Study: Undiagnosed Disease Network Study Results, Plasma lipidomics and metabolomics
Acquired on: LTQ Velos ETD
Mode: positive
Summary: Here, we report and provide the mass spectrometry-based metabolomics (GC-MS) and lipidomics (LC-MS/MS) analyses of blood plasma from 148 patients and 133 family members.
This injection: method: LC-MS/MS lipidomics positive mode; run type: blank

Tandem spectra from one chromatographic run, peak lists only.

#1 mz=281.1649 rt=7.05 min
strong (>30%): 105.075 206.138 207.158 263.178
medium (5-30%): 149.984 151.082 205.123 221.123 223.106 239.090

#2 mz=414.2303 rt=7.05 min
strong (>30%): 414.231
medium (5-30%): 301.141
weak (<5%): 116.052 171.005 172.115 189.016 229.972 239.971 242.094 302.145

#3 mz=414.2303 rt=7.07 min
strong (>30%): 301.099 357.108 395.422 396.359 397.265 406.081
medium (5-30%): 263.101 329.051 355.958 371.080

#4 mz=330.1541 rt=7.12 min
strong (>30%): 244.902 268.260 312.220 313.211
medium (5-30%): 186.095 258.182 270.089 272.088 285.956 311.322

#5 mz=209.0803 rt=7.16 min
strong (>30%): 149.004 167.025 190.982

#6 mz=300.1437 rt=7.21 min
strong (>30%): 145.024 240.091 241.108 258.324 259.074 276.903 282.170 283.241
medium (5-30%): 242.101 272.089

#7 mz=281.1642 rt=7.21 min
strong (>30%): 104.992 164.920
medium (5-30%): 149.023 150.027 151.027 198.895 208.096 220.968 254.946 263.234

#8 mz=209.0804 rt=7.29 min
strong (>30%): 149.037 166.986 191.030
weak (<5%): 189.856

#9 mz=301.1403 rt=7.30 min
strong (>30%): 301.143
weak (<5%): 245.079

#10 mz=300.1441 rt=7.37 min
strong (>30%): 240.093 282.085 283.262
medium (5-30%): 184.083 229.120 242.036 242.976 245.088 254.171 256.273

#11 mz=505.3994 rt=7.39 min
strong (>30%): 174.176 420.811 422.955 445.036 447.063 461.019 487.267 488.228 497.056
medium (5-30%): 461.883

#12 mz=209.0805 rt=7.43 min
strong (>30%): 149.008 167.014 190.990
weak (<5%): 182.178

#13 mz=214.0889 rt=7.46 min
strong (>30%): 131.073 154.916 158.002 196.168 197.125
medium (5-30%): 154.013 156.151 157.048 172.973 204.109

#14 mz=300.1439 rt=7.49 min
strong (>30%): 240.019 282.139 283.322
medium (5-30%): 171.080 199.222 242.065 244.280 258.046 259.025 272.277

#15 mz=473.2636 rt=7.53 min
strong (>30%): 357.065 391.003 412.897 414.987 455.129 456.305
medium (5-30%): 388.061 388.968 417.252 428.907

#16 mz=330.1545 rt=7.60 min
strong (>30%): 186.073 268.245 270.051 271.933 287.312 312.219 313.054
medium (5-30%): 254.110 271.159 311.202

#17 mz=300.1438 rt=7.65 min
strong (>30%): 282.302 283.176
medium (5-30%): 125.077 135.027 156.977 212.265 223.186 240.053 258.219 280.849

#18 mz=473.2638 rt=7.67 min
strong (>30%): 391.050 413.040 414.976 417.191 431.275 455.420 456.485
medium (5-30%): 347.245 388.068 437.203

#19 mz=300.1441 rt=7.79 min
strong (>30%): 239.938 282.352 283.220
medium (5-30%): 157.046 229.213 241.109 256.121 257.002 258.259 259.022

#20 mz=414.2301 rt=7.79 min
strong (>30%): 414.231
medium (5-30%): 301.140
weak (<5%): 116.053 171.005 172.116 189.016 242.095 302.143

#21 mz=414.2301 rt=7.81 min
strong (>30%): 262.973 301.111 357.061 396.268 397.261
medium (5-30%): 302.140 328.991 332.990 354.128 395.140

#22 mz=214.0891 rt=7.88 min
strong (>30%): 88.106 157.136 158.133 186.081 191.942 197.155
medium (5-30%): 109.061 129.076 131.933 187.228

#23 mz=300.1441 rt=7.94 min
strong (>30%): 300.144
medium (5-30%): 240.055 282.260 283.207
weak (<5%): 211.950 236.184 245.130 256.112 258.025 259.025

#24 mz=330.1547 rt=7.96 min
strong (>30%): 186.077 244.938 248.017 249.148 268.313 270.246 272.153 312.307 313.179
medium (5-30%): 186.877

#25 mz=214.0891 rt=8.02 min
strong (>30%): 196.230
medium (5-30%): 100.063 114.083 115.080 132.112 143.123 158.092 173.079 184.077
weak (<5%): 93.110

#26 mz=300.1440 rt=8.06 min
strong (>30%): 222.103 239.934 241.185 259.061 282.300 283.171
medium (5-30%): 102.137 199.040 204.103 243.201

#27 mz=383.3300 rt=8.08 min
strong (>30%): 365.269
medium (5-30%): 157.145 163.204 191.206 201.205 247.287 253.257 323.748 325.212 366.167

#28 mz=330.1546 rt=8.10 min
strong (>30%): 186.149 272.063 312.190 313.183
medium (5-30%): 145.144 244.977 247.946 253.141 270.212 284.160

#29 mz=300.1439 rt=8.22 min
strong (>30%): 282.168 283.257
medium (5-30%): 171.098 239.999 241.994 256.999 258.024 268.105 269.326 273.809

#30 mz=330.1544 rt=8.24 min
strong (>30%): 186.126 272.292 312.293 313.177
medium (5-30%): 128.976 211.091 248.122 253.215 273.259 311.340

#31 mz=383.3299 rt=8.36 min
strong (>30%): 365.289
medium (5-30%): 157.152 163.211 175.163 247.248 257.249 300.918 323.289 325.124 366.286

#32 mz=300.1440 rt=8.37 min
strong (>30%): 189.029 240.000 241.942 258.715 268.277 282.258 283.178
medium (5-30%): 191.052 211.129 253.227

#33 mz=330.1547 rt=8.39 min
strong (>30%): 186.196 244.994 270.111 272.305 294.109 302.368 311.158 312.269 313.094
medium (5-30%): 248.110

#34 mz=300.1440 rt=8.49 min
strong (>30%): 225.232 282.351 283.279
medium (5-30%): 170.052 176.217 186.139 239.935 242.240 254.100 259.052

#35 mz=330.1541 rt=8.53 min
strong (>30%): 129.029 145.131 186.138 248.061 258.155 272.224 311.220 312.344 313.212
medium (5-30%): 270.332

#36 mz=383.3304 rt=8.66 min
strong (>30%): 365.300
medium (5-30%): 107.112 157.080 163.188 213.001 247.288 271.066 300.719 355.357 366.247

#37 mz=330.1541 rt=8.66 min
strong (>30%): 330.155
medium (5-30%): 145.104 186.058
weak (<5%): 128.953 258.097

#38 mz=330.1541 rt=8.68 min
strong (>30%): 145.112 186.047 244.972 248.071 258.220 302.166 312.191 313.266
medium (5-30%): 187.106 252.034

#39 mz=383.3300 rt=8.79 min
strong (>30%): 383.334
medium (5-30%): 365.336 366.311
weak (<5%): 157.114 163.200 247.298 253.199 257.294 271.254 323.277

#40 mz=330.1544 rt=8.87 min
strong (>30%): 330.155
medium (5-30%): 145.104 186.058
weak (<5%): 128.953 258.098

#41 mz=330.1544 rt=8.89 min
strong (>30%): 185.980 245.017 248.004 267.054 268.104 270.253 272.134 294.213 311.185 313.114

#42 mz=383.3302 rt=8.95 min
strong (>30%): 365.253
medium (5-30%): 163.202 247.254 257.266 271.209 285.291 301.013 323.324 324.943 366.269

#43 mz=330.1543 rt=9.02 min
strong (>30%): 330.155
medium (5-30%): 145.104 186.058
weak (<5%): 128.954 258.098

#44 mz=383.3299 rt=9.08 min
strong (>30%): 365.313
medium (5-30%): 157.166 163.203 175.195 239.259 253.213 301.000 322.374 323.291 366.279

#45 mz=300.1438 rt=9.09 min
strong (>30%): 211.923 215.231 240.104 259.016 282.238 283.214
medium (5-30%): 200.144 235.195 256.955 258.105

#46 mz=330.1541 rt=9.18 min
strong (>30%): 185.988 268.278 312.250 313.263
medium (5-30%): 143.012 211.067 248.026 249.014 270.049 272.086

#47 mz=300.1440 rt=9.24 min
strong (>30%): 240.035 282.304 283.281
medium (5-30%): 215.028 229.162 243.210 256.095 257.989 264.213 291.087

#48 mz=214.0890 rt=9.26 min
strong (>30%): 155.191 157.993 168.101 172.886
medium (5-30%): 130.113 133.160 157.048 178.825 182.168

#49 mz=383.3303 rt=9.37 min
strong (>30%): 365.334
medium (5-30%): 157.150 163.152 247.270 253.220 299.152 301.068 322.823 355.350 366.386

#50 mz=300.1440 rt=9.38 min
strong (>30%): 240.202 282.248 283.331
medium (5-30%): 95.108 168.106 188.128 200.192 259.216 266.109 281.290

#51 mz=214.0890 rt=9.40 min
strong (>30%): 168.170 172.215 197.200
medium (5-30%): 88.115 139.180 155.193 156.140 157.160 158.050 173.084

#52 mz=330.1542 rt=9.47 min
strong (>30%): 186.005 244.939 251.891 270.224 272.199 312.259
medium (5-30%): 128.888 210.997 248.010 269.171

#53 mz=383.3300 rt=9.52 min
strong (>30%): 365.249
medium (5-30%): 163.121 175.117 247.172 253.258 298.919 301.124 323.041 325.183 366.365

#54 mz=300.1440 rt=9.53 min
strong (>30%): 240.061 242.055 257.880 269.091 283.250
medium (5-30%): 112.118 168.091 214.258 236.090 265.088

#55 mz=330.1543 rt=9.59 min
strong (>30%): 330.155
medium (5-30%): 145.104 186.058
weak (<5%): 128.953 258.097

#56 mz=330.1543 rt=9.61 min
strong (>30%): 186.076 244.975 248.143 312.289 313.230
medium (5-30%): 213.264 253.056 272.180 294.313 311.317

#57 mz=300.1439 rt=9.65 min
strong (>30%): 282.088 283.066
medium (5-30%): 80.919 154.151 199.152 224.166 229.920 239.945 258.150 258.950

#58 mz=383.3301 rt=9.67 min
strong (>30%): 365.305
medium (5-30%): 157.057 247.280 253.198 271.154 298.934 301.198 323.170 325.257 366.263

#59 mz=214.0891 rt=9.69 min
strong (>30%): 155.886 168.214 172.968 179.102 197.204
medium (5-30%): 99.128 154.044 172.220 178.202 214.092

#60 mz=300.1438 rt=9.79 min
strong (>30%): 240.046 282.228 283.208
medium (5-30%): 141.130 204.970 219.068 242.108 257.949 259.061 272.083

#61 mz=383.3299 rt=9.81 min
strong (>30%): 365.296
medium (5-30%): 135.094 157.065 163.137 247.223 253.269 301.148 322.994 355.385 366.320

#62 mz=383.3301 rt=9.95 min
strong (>30%): 365.267
medium (5-30%): 157.114 163.106 239.274 247.224 271.298 300.924 322.932 355.329 366.295

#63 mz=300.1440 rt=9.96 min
strong (>30%): 142.099 258.935 282.325 283.235
medium (5-30%): 178.101 198.926 216.253 240.017 250.122 272.198

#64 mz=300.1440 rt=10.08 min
strong (>30%): 282.192 283.225
medium (5-30%): 171.200 193.241 215.095 225.184 229.055 240.030 242.111 258.297

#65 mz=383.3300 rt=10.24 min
strong (>30%): 383.325
medium (5-30%): 323.166 365.318
weak (<5%): 163.147 285.294 299.031 301.014 303.311 325.111 366.345

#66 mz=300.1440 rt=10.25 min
strong (>30%): 224.256 240.088 281.885 282.694 283.322
medium (5-30%): 107.938 114.021 204.812 212.094 272.137

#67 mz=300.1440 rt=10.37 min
strong (>30%): 236.930 239.987 282.260 283.287
medium (5-30%): 145.027 178.828 223.975 245.044 258.128 259.010

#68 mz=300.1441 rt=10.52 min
strong (>30%): 240.033 282.127 283.118
medium (5-30%): 145.116 198.912 205.102 241.843 245.153 256.939 264.020

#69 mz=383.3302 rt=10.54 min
strong (>30%): 365.256
medium (5-30%): 157.192 163.045 239.227 247.294 253.243 271.287 323.230 355.309 366.278

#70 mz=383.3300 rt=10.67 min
strong (>30%): 323.123 365.269
medium (5-30%): 157.154 225.059 239.211 271.254 324.138 325.001 340.978 366.280

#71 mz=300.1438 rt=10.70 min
strong (>30%): 282.156 283.135
medium (5-30%): 186.095 209.112 240.212 241.171 241.968 254.137 258.091 281.021

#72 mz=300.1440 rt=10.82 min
strong (>30%): 168.145 240.153 241.165 242.075 282.276 283.267
medium (5-30%): 106.109 200.124 226.256 243.026

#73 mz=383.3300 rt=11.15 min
strong (>30%): 365.240 383.326
medium (5-30%): 247.262 323.170
weak (<5%): 163.173 175.136 253.213 271.250 301.152 366.262

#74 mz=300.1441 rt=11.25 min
strong (>30%): 239.954 258.973 282.260 283.198
medium (5-30%): 81.047 212.146 241.085 243.260 244.175 269.256

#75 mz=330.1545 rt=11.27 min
strong (>30%): 330.155
medium (5-30%): 145.104 186.058
weak (<5%): 128.953 258.097

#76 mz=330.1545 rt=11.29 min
strong (>30%): 186.201 254.040 254.947 268.334 269.794 312.204 313.205
medium (5-30%): 244.947 289.025 321.164

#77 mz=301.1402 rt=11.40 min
strong (>30%): 301.144
weak (<5%): 300.995 301.060 301.184 301.204 301.216 301.248

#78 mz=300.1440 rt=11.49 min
strong (>30%): 240.068 283.208
medium (5-30%): 168.022 200.083 206.190 237.182 259.073 268.271 271.282 282.053

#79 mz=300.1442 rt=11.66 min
strong (>30%): 300.142
medium (5-30%): 240.071 282.243 283.241
weak (<5%): 99.019 140.173 200.092 242.114 259.050 281.113

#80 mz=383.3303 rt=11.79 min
strong (>30%): 365.363
medium (5-30%): 81.056 157.108 163.167 175.135 247.281 271.299 285.158 323.040 366.232

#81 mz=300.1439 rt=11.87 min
strong (>30%): 277.234 282.221 283.241
medium (5-30%): 168.135 215.127 221.239 242.025 245.049 259.068 266.321

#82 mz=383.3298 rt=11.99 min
strong (>30%): 365.296
medium (5-30%): 157.176 163.194 213.194 247.245 253.155 271.215 299.085 323.117 366.248

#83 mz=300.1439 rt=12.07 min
strong (>30%): 239.981 282.321 283.144
medium (5-30%): 149.022 191.115 201.196 208.168 212.261 214.941 242.059

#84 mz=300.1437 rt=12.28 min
strong (>30%): 239.991 255.298 256.941 258.072 282.246 283.215
medium (5-30%): 147.019 168.938 214.925 281.191

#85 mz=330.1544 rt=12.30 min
strong (>30%): 311.374 312.308
medium (5-30%): 186.180 244.909 272.134 273.084 285.835 288.982 295.113 313.243

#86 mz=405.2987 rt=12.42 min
strong (>30%): 149.023
medium (5-30%): 128.953 164.920 262.983 322.909
weak (<5%): 104.991 173.876 237.251 344.825 351.180

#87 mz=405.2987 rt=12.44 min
strong (>30%): 85.083 127.168 149.033 247.088 261.084 275.127 279.146 344.939 387.317
medium (5-30%): 289.204

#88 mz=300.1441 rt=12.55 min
strong (>30%): 300.146
medium (5-30%): 142.170 207.173 226.244 240.017 283.312
weak (<5%): 81.106 192.044 224.041 282.354

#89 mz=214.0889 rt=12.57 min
strong (>30%): 154.124 155.127 173.070 196.105
medium (5-30%): 129.079 156.030 157.007 157.933 168.151 191.960

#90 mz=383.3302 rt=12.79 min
strong (>30%): 365.299
medium (5-30%): 157.193 163.180 239.255 247.259 271.190 322.388 323.211 325.205 366.320

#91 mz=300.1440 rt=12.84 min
strong (>30%): 239.997 265.239 282.236 283.152
medium (5-30%): 136.992 202.778 217.084 226.108 238.954 258.855

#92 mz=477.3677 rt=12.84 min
strong (>30%): 128.953 133.086 164.920 357.147
medium (5-30%): 103.956 167.994 186.177 301.213 334.867 358.151

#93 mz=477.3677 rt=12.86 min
strong (>30%): 459.341 460.304
medium (5-30%): 392.983 394.973 417.084 418.220 418.979 419.994 458.547 468.881

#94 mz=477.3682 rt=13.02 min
strong (>30%): 128.953 133.086 164.920 167.993 334.863 357.147
medium (5-30%): 273.880 277.213 310.903 358.148

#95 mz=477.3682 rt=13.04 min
strong (>30%): 459.323 460.261
medium (5-30%): 392.138 393.045 394.946 417.024 417.970 419.082 441.225 445.243

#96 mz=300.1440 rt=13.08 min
strong (>30%): 199.016 240.048 242.055 256.731 282.288 283.173
medium (5-30%): 144.930 165.027 243.283 256.002

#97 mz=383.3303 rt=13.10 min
strong (>30%): 383.332
medium (5-30%): 365.294
weak (<5%): 107.127 157.158 213.156 253.282 271.253 322.847 325.023 366.324

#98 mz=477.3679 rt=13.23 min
strong (>30%): 128.953 164.920 167.993 357.147
medium (5-30%): 115.965 133.085 240.910 301.206 310.899 334.865

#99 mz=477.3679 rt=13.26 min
strong (>30%): 459.234 460.237
medium (5-30%): 357.107 392.865 395.108 417.206 419.306 432.937 433.988 468.270

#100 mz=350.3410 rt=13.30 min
strong (>30%): 350.345
medium (5-30%): 171.099 218.125
weak (<5%): 86.096 144.073 280.230 332.334
